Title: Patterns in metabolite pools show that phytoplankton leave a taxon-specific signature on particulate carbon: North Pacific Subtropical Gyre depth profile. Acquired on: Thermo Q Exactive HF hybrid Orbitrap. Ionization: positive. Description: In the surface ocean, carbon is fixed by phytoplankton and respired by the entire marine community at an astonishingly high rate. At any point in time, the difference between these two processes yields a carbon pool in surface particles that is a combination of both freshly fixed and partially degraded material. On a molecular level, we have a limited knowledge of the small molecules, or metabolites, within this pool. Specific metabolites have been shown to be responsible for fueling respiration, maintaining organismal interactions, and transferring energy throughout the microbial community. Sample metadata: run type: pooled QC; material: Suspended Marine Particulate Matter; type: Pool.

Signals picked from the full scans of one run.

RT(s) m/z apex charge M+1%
592 289.180 6.4e4 - -
592 95.050 1.7e5 - -
592 204.139 6.4e4 - -
592 188.564 1.2e5 - -
594 209.077 7.3e4 - -
594 200.201 5.5e4 - -
595 188.564 1.2e5 - -
596 333.206 3.9e4 - -
596 111.021 5.1e5 - -
597 216.096 5.0e4 - -
598 295.191 1.4e5 1 18
598 372.275 9.3e4 - -
598 277.180 5.9e4 - -
598 327.217 5.2e4 - -
598 197.017 4.0e4 - -
598 349.199 3.8e4 - -
599 274.036 6.8e4 - -
601 109.023 6.0e5 - -
601 315.196 1.7e5 1 23
602 95.050 1.3e5 - -
602 188.563 9.2e4 - -
602 291.196 5.9e4 - -
602 141.047 4.8e4 - -
602 94.546 1.0e5 - -
602 614.412 6.1e4 1 36
603 433.259 3.7e5 1 23
603 401.233 5.0e4 - -
603 297.646 3.7e4 - -
603 199.988 6.1e5 - -
604 95.050 1.0e5 - -
604 279.159 1.0e5 1 18
604 188.564 9.1e4 - -
606 95.050 9.3e4 - -
606 291.193 8.6e4 1 14
606 155.107 3.1e5 1 10
606 223.206 3.0e5 1 15
606 251.201 2.0e5 1 17
606 215.623 1.5e5 2 28
606 275.220 9.3e4 - -
606 314.269 8.0e4 1 17
606 195.109 5.7e4 - -
606 203.095 4.3e4 - -
606 364.157 3.7e4 - -
607 199.988 5.9e5 - -
608 209.077 6.8e4 - -
608 188.564 1.1e5 - -
608 255.232 4.6e4 - -
608 173.030 1.4e5 - -
608 95.050 1.2e5 - -
609 199.988 5.6e5 - -
609 216.094 4.9e4 - -
610 94.547 9.2e4 - -
610 259.165 7.1e4 - -
610 398.227 5.7e4 - -
610 376.245 5.0e4 - -
610 421.302 4.5e4 - -
611 209.077 6.6e4 - -
611 95.050 1.5e5 - -
611 488.226 3.4e4 1 35
612 110.519 1.6e5 - -
612 214.253 8.5e4 1 18
612 307.227 2.3e5 1 19
612 370.296 1.9e5 1 23
612 347.220 1.1e5 1 22
612 289.216 5.0e4 - -
612 331.246 4.2e4 - -
613 129.555 3.6e4 - -
613 188.564 1.0e5 - -
614 221.117 7.0e4 - -
614 277.180 3.7e5 1 17
614 141.047 8.4e4 - -
615 94.546 1.0e5 - -
615 147.044 3.4e4 - -
615 433.259 3.2e5 1 25
615 95.050 1.7e5 - -
617 156.991 1.4e5 - -
617 199.988 6.0e5 - -
617 399.251 2.7e5 1 18
617 95.050 1.0e5 - -
617 444.309 3.6e4 - -
618 297.058 1.7e5 1 9
618 143.562 3.5e4 - -
619 322.295 2.1e5 1 16
619 327.251 1.8e5 1 19
619 305.269 1.6e5 1 20
619 311.277 6.0e4 - -
619 350.327 5.6e4 1 19
619 283.225 8.5e4 1 14
619 267.251 7.1e4 1 20
619 116.053 5.8e4 - -
619 261.243 1.7e5 1 16
619 278.269 4.4e4 - -
619 366.322 4.4e4 - -
620 94.546 1.2e5 - -
620 349.162 1.2e5 1 22
620 365.136 4.6e4 - -
620 163.075 6.3e4 - -
620 343.154 3.8e4 - -
623 301.216 3.9e4 - -
623 110.521 2.2e5 - -
